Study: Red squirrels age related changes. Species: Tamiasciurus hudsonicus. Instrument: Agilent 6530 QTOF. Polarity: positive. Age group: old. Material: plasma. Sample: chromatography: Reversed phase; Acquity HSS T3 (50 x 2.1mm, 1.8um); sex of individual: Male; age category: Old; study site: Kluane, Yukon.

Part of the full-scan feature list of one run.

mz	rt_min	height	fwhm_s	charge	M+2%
375.253	22.10	5.2e3	3	-	-
297.244	22.10	5.2e3	2	-	-
407.336	22.10	4.6e3	5	-	-
457.294	22.10	4.5e3	2	1	-
288.634	22.11	1.5e4	3	2	-
512.417	22.11	1.1e4	3	1	-
801.986	22.11	8.2e3	2	2	-
456.406	22.11	7.8e3	3	-	-
289.633	22.11	5.4e3	3	-	-
287.634	22.11	5.1e3	2	2	-
558.296	22.11	3.8e3	6	-	-
604.291	22.11	3.6e3	3	-	-
547.800	22.11	3.1e3	3	-	-
540.814	22.11	2.7e3	9	-	-
548.301	22.12	1.5e4	3	2	-
810.976	22.12	8.1e3	5	2	-
807.966	22.12	7.6e3	3	2	-
809.463	22.12	4.2e3	3	2	-
806.963	22.12	3.8e3	3	2	-
546.798	22.12	3.6e3	2	-	-
819.964	22.14	2.9e3	4	2	-
547.338	22.15	5.7e3	3	-	-
822.977	22.16	2.8e3	4	2	-
561.396	22.16	1.1e4	5	-	-
551.315	22.16	1.1e4	5	2	-
283.263	22.16	7.2e3	8	1	-
590.323	22.16	5.2e3	7	1	-
560.299	22.16	4.8e3	7	2	-
552.323	22.16	2.7e3	6	-	-
955.580	22.17	3.7e3	3	1	-
556.442	22.17	2.8e3	7	1	-
300.635	22.17	2.6e3	9	-	-
526.296	22.18	1.8e4	4	-	-
500.277	22.18	1.8e4	4	1	-
973.629	22.18	1.7e4	3	1	19
605.424	22.18	4.5e3	4	1	-
540.313	22.18	4.3e3	8	-	-
979.580	22.18	3.8e3	3	-	-
527.309	22.19	1.7e4	4	2	-
524.283	22.19	1.1e4	4	1	-
995.623	22.19	6.7e3	4	1	-
269.247	22.19	5.6e3	4	1	-
774.978	22.19	5.0e3	3	2	-
309.239	22.19	4.6e3	8	-	-
789.976	22.19	3.8e3	6	1	-
765.966	22.19	3.3e3	3	2	-
515.312	22.20	9.3e3	3	2	-
786.977	22.20	5.4e3	4	2	-
536.302	22.20	5.1e3	5	2	-
787.475	22.20	4.5e3	4	2	-
419.280	22.20	4.3e3	7	-	-
506.295	22.20	2.9e3	4	-	-
970.637	22.21	5.4e3	3	1	35
470.420	22.21	3.5e3	5	-	-
454.296	22.21	1.2e4	3	1	-
373.237	22.21	4.9e3	4	1	-
458.348	22.21	3.0e3	3	-	-
868.566	22.21	2.9e3	3	1	-
323.255	22.22	1.0e4	8	1	-
530.323	22.22	8.9e3	4	1	-
604.294	22.23	2.6e3	6	-	-
415.319	22.25	7.1e3	3	-	-
475.306	22.25	6.1e3	5	-	-
184.985	22.26	1.4e4	6	1	42
292.655	22.26	9.6e3	3	2	-
145.954	22.26	7.7e3	6	-	-
365.269	22.26	7.4e3	4	1	-
590.426	22.26	7.3e3	4	1	-
141.959	22.26	6.8e3	5	-	-
321.240	22.26	6.5e3	4	1	-
140.994	22.26	5.9e3	5	-	-
347.258	22.26	5.1e3	3	1	-
437.306	22.26	5.0e3	3	1	-
503.333	22.26	4.1e3	3	-	-
305.246	22.26	3.3e3	5	-	-
357.241	22.26	3.3e3	3	-	-
331.230	22.26	3.2e3	3	-	-
473.338	22.26	3.1e3	3	-	-
281.242	22.26	2.9e3	6	-	-
311.254	22.26	2.8e3	4	-	-
382.291	22.26	2.7e3	4	-	-
639.408	22.26	1.6e4	4	1	12
468.347	22.26	8.1e3	3	1	-
99.970	22.26	6.3e3	6	-	-
634.453	22.26	6.1e3	3	-	-
504.318	22.26	4.2e3	4	-	-
490.327	22.26	4.1e3	3	-	-
601.372	22.26	4.1e3	2	-	-
116.986	22.26	3.1e3	5	-	-
301.639	22.26	2.8e3	4	2	-
443.345	22.26	2.6e3	2	-	-
683.435	22.27	1.2e4	3	1	14
417.335	22.27	5.9e3	2	-	-
439.320	22.27	4.8e3	3	-	-
678.479	22.27	4.5e3	3	1	-
561.383	22.27	3.8e3	2	-	-
722.505	22.27	3.0e3	4	-	-
576.278	22.27	2.6e3	6	-	-
570.355	22.28	1.1e4	3	1	-
276.634	22.28	9.6e3	7	2	-
297.148	22.28	8.6e3	3	2	-
727.457	22.28	8.0e3	4	1	-
277.633	22.28	4.9e3	3	-	-
275.635	22.28	4.0e3	8	-	-
580.295	22.28	3.9e3	3	-	-
298.147	22.28	3.3e3	3	-	-
765.983	22.29	9.2e3	5	1	-
771.477	22.29	6.9e3	4	-	-
770.461	22.29	3.0e3	4	2	-
523.799	22.29	2.8e3	4	-	-
771.964	22.30	1.2e4	5	2	-
478.327	22.31	5.1e3	4	-	-
949.623	22.33	1.8e4	3	1	-
971.606	22.33	5.7e3	3	1	-
775.981	22.33	5.1e3	3	2	-
534.309	22.33	3.2e3	2	-	-
494.294	22.33	2.7e3	3	-	-
975.640	22.34	6.1e3	3	1	24
537.305	22.34	2.7e3	3	2	-
480.310	22.35	1.5e4	3	-	-
787.981	22.35	7.1e3	4	2	-
476.278	22.35	5.7e3	4	-	-
796.973	22.35	3.6e3	3	2	-
298.144	22.35	3.2e3	5	-	-
268.651	22.35	2.9e3	6	-	-
797.468	22.35	2.9e3	5	2	-
787.987	22.36	6.4e3	4	2	-
813.496	22.36	3.9e3	3	-	-
790.992	22.36	3.5e3	3	2	-
815.998	22.36	2.6e3	3	2	-
565.331	22.36	9.9e3	2	2	-
549.811	22.36	4.4e3	9	-	-
574.315	22.36	3.9e3	4	2	-
301.642	22.37	8.9e3	4	-	-
526.297	22.37	5.7e3	4	-	-
341.268	22.37	4.5e3	3	-	-
462.301	22.37	4.2e3	3	-	-
302.640	22.37	3.6e3	3	2	-
335.254	22.37	3.5e3	4	-	-
293.655	22.37	3.2e3	4	-	-
813.486	22.37	3.1e3	8	-	-
300.641	22.37	3.0e3	4	-	-
534.353	22.38	1.0e4	3	-	-
321.240	22.38	4.5e3	3	-	-
556.337	22.38	3.9e3	3	1	27
577.826	22.38	2.6e3	2	-	-
84.960	22.39	1.6e4	4	-	-
304.656	22.39	9.8e3	2	-	-
141.959	22.39	6.1e3	4	-	-
186.981	22.39	6.1e3	4	-	-
385.293	22.39	5.8e3	3	-	-
313.641	22.39	3.1e3	3	-	-
529.334	22.40	1.1e4	3	1	-
553.327	22.40	6.0e3	5	2	-
371.296	22.40	5.8e3	2	-	-
562.324	22.40	2.8e3	5	-	-
430.316	22.40	2.6e3	3	-	-
528.822	22.41	4.0e3	4	-	-
537.316	22.41	2.7e3	5	-	-
289.641	22.41	1.8e4	6	2	-
290.640	22.41	7.7e3	6	1	-
288.641	22.41	6.8e3	7	-	-
560.314	22.41	4.0e3	5	-	-
548.811	22.41	3.7e3	5	-	-
552.818	22.41	3.1e3	7	-	-
805.006	22.42	9.9e3	5	2	-
810.988	22.43	9.2e3	3	2	-
809.989	22.43	4.4e3	4	2	-
517.370	22.43	3.0e3	3	-	-
802.997	22.44	9.8e3	5	1	-
354.410	22.44	8.8e3	3	1	-
542.827	22.44	3.2e3	7	-	-
780.976	22.45	4.8e3	3	2	-
520.806	22.46	5.8e3	4	-	-
989.659	22.46	4.2e3	3	1	-
796.002	22.46	3.3e3	3	2	-
288.140	22.46	2.6e3	7	-	-
970.671	22.46	8.5e3	3	1	-
535.830	22.46	5.4e3	6	-	-
427.341	22.46	4.1e3	3	-	-
606.309	22.46	4.1e3	6	1	-
536.350	22.46	3.1e3	5	-	-
617.278	22.47	4.5e3	5	-	-
141.959	22.48	6.4e3	8	-	-
449.325	22.48	5.3e3	4	-	-
994.667	22.48	2.7e3	5	1	-
469.317	22.49	4.1e3	5	-	-
612.317	22.49	2.9e3	5	-	-
267.647	22.49	2.9e3	4	-	-
602.295	22.49	2.8e3	3	1	66
367.189	22.50	1.5e4	3	1	45
308.189	22.50	7.0e3	3	-	-
267.165	22.50	4.8e3	3	-	-
305.240	22.50	4.4e3	4	-	-
326.164	22.50	4.1e3	3	-	-
566.328	22.50	2.6e3	3	-	-
535.331	22.51	9.2e3	6	-	-
305.662	22.51	4.1e3	3	-	-
104.107	22.51	3.3e3	10	-	-
388.759	22.51	2.9e3	2	-	-
